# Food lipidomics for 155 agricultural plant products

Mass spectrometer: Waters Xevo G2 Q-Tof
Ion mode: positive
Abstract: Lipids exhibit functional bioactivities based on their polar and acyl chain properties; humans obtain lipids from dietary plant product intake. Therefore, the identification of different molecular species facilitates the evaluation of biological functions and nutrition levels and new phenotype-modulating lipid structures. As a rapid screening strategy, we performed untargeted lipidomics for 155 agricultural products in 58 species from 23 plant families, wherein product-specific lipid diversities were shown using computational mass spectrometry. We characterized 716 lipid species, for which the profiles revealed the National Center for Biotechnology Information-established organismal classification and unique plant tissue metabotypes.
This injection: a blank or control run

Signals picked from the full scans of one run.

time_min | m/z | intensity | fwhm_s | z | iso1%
13.75 | 129.100 | 3.4e2 | 2 | - | -
13.75 | 215.026 | 1.6e2 | 2 | - | -
13.75 | 207.166 | 1.2e2 | 2 | - | -
13.76 | 108.901 | 3.5e2 | 1 | - | -
13.76 | 103.954 | 3.1e2 | 2 | - | -
13.77 | 155.972 | 3.4e2 | 6 | - | -
13.77 | 138.074 | 1.2e2 | 2 | - | -
13.78 | 105.954 | 3.0e2 | 3 | - | -
13.78 | 118.088 | 2.1e2 | 2 | - | -
13.79 | 141.962 | 1.3e2 | 2 | - | -
13.81 | 234.062 | 2.6e2 | 2 | - | -
13.81 | 318.139 | 2.1e2 | 2 | - | -
13.81 | 207.160 | 3.8e2 | 2 | - | -
13.82 | 167.103 | 1.5e2 | 1 | - | -
13.82 | 172.956 | 1.7e2 | 2 | - | -
13.82 | 145.984 | 1.3e2 | 5 | - | -
13.83 | 105.955 | 3.0e2 | 1 | - | -
13.84 | 118.081 | 2.6e2 | 2 | - | -
13.84 | 198.161 | 2.1e2 | 2 | - | -
13.85 | 149.021 | 1.8e2 | 2 | - | -
13.85 | 169.087 | 1.6e2 | 2 | - | -
13.85 | 153.127 | 1.2e2 | 2 | - | -
13.85 | 171.150 | 3.3e2 | 4 | - | -
13.87 | 155.975 | 5.3e2 | 3 | - | -
13.87 | 105.956 | 2.3e2 | 2 | - | -
13.87 | 207.157 | 2.6e2 | 1 | - | -
13.88 | 197.009 | 2.4e2 | 4 | - | -
13.88 | 129.101 | 1.9e2 | 1 | - | -
13.89 | 215.024 | 1.9e2 | 3 | - | -
13.89 | 169.087 | 1.9e2 | 2 | - | -
13.90 | 103.956 | 4.1e2 | 4 | - | -
13.91 | 171.146 | 2.8e2 | 2 | - | -
13.91 | 198.096 | 1.7e2 | 2 | - | -
13.91 | 145.985 | 1.6e2 | 1 | - | -
13.92 | 118.086 | 1.9e2 | 3 | - | -
13.93 | 181.028 | 1.4e2 | 2 | - | -
13.94 | 155.975 | 5.2e2 | 3 | - | -
13.94 | 149.024 | 1.3e2 | 4 | - | -
13.94 | 171.140 | 3.3e2 | 1 | - | -
13.96 | 228.199 | 3.7e2 | 3 | - | -
13.96 | 145.983 | 1.2e2 | 3 | - | -
13.97 | 123.078 | 1.3e2 | 1 | - | -
13.98 | 172.958 | 1.6e2 | 1 | - | -
13.99 | 207.156 | 2.0e2 | 2 | - | -
14.00 | 190.966 | 4.9e2 | 2 | - | -
14.00 | 118.089 | 1.7e2 | 3 | - | -
14.01 | 183.099 | 2.1e2 | 1 | - | -
14.01 | 145.987 | 1.5e2 | 3 | - | -
14.01 | 155.974 | 5.5e2 | 3 | - | -
14.02 | 207.161 | 1.6e2 | 2 | - | -
14.02 | 105.956 | 1.5e2 | 3 | - | -
14.03 | 205.065 | 2.7e2 | 1 | - | -
14.03 | 181.025 | 2.6e2 | 1 | - | -
14.03 | 183.991 | 1.2e2 | 2 | - | -
14.04 | 182.989 | 3.9e2 | 2 | - | -
14.04 | 171.149 | 2.7e2 | 3 | - | -
14.05 | 197.008 | 4.3e2 | 3 | - | -
14.05 | 129.102 | 3.4e2 | 1 | - | -
14.05 | 149.025 | 1.6e2 | 3 | - | -
14.06 | 241.210 | 1.9e2 | 2 | - | -
14.06 | 103.959 | 4.7e2 | 1 | - | -
14.07 | 149.021 | 1.2e2 | 2 | - | -
14.08 | 118.088 | 1.8e2 | 5 | - | -
14.10 | 200.060 | 2.6e2 | 1 | - | -
14.10 | 169.089 | 1.4e2 | 2 | - | -
14.11 | 207.160 | 1.6e2 | 1 | - | -
14.11 | 155.977 | 3.6e2 | 2 | - | -
14.11 | 145.986 | 1.5e2 | 2 | - | -
14.12 | 215.032 | 1.7e2 | 2 | - | -
14.12 | 149.025 | 1.6e2 | 3 | - | -
14.12 | 216.030 | 2.7e2 | 4 | - | -
14.13 | 105.953 | 1.9e2 | 2 | - | -
14.13 | 199.173 | 1.8e2 | 2 | - | -
14.13 | 194.120 | 1.3e2 | 4 | - | -
14.14 | 196.998 | 3.9e2 | 3 | - | -
14.14 | 169.082 | 1.7e2 | 2 | - | -
14.14 | 118.089 | 1.9e2 | 1 | - | -
14.15 | 105.950 | 2.8e2 | 3 | - | -
14.15 | 155.974 | 4.4e2 | 3 | - | -
14.16 | 234.056 | 1.5e2 | 5 | - | -
14.16 | 279.090 | 1.3e2 | 2 | - | -
14.17 | 171.147 | 5.2e2 | 2 | - | -
14.17 | 207.161 | 3.5e2 | 2 | - | -
14.18 | 139.047 | 2.5e2 | 1 | - | -
14.19 | 155.978 | 4.1e2 | 4 | - | -
14.19 | 118.087 | 2.2e2 | 1 | - | -
14.19 | 103.955 | 2.1e2 | 3 | - | -
14.19 | 169.086 | 2.0e2 | 3 | - | -
14.20 | 391.288 | 1.9e2 | 3 | - | -
14.21 | 215.016 | 1.6e2 | 1 | - | -
14.22 | 171.151 | 2.6e2 | 4 | - | -
14.22 | 207.165 | 1.9e2 | 2 | - | -
14.23 | 182.986 | 5.1e2 | 11 | 1 | 19
14.23 | 171.139 | 2.1e2 | 1 | - | -
14.23 | 239.149 | 1.3e2 | 3 | - | -
14.23 | 183.104 | 1.2e2 | 3 | - | -
14.24 | 170.128 | 5.4e2 | 2 | - | -
14.24 | 118.089 | 1.2e2 | 2 | - | -
14.25 | 103.956 | 4.4e2 | 3 | - | -
14.25 | 156.077 | 1.3e2 | 2 | - | -
14.26 | 155.970 | 3.2e2 | 3 | - | -
14.27 | 139.047 | 1.8e2 | 3 | - | -
14.29 | 241.203 | 1.5e2 | 2 | - | -
14.29 | 118.085 | 1.3e2 | 3 | - | -
14.29 | 171.152 | 3.2e2 | 2 | - | -
14.30 | 155.973 | 5.3e2 | 3 | - | -
14.31 | 182.988 | 4.2e2 | 3 | - | -
14.31 | 258.116 | 2.4e2 | 3 | - | -
14.32 | 217.110 | 1.6e2 | 2 | - | -
14.32 | 274.273 | 1.4e2 | 2 | - | -
14.32 | 149.026 | 2.1e2 | 3 | - | -
14.35 | 103.955 | 2.7e2 | 2 | - | -
14.35 | 318.145 | 1.2e2 | 1 | - | -
14.35 | 155.979 | 3.6e2 | 3 | - | -
14.35 | 207.162 | 1.6e2 | 2 | - | -
14.36 | 184.989 | 1.4e2 | 2 | - | -
14.37 | 118.087 | 1.3e2 | 1 | - | -
14.37 | 129.103 | 2.3e2 | 2 | - | -
14.37 | 197.043 | 1.3e2 | 2 | - | -
14.38 | 171.149 | 3.7e2 | 3 | - | -
14.38 | 141.959 | 1.4e2 | 4 | - | -
14.38 | 172.961 | 1.5e2 | 1 | - | -
14.40 | 155.974 | 4.7e2 | 3 | - | -
14.40 | 195.132 | 2.0e2 | 2 | - | -
14.41 | 241.201 | 2.4e2 | 3 | - | -
14.41 | 149.027 | 3.3e2 | 2 | - | -
14.41 | 129.102 | 1.2e2 | 1 | - | -
14.42 | 171.141 | 2.3e2 | 4 | - | -
14.42 | 234.056 | 1.8e2 | 1 | - | -
14.42 | 167.035 | 1.3e2 | 2 | - | -
14.43 | 258.118 | 1.6e2 | 3 | - | -
14.45 | 279.095 | 2.0e2 | 2 | - | -
14.46 | 103.956 | 3.2e2 | 4 | - | -
14.46 | 169.087 | 1.8e2 | 3 | - | -
14.46 | 318.138 | 1.5e2 | 2 | - | -
14.47 | 207.155 | 3.2e2 | 2 | - | -
14.48 | 391.280 | 1.5e2 | 1 | - | -
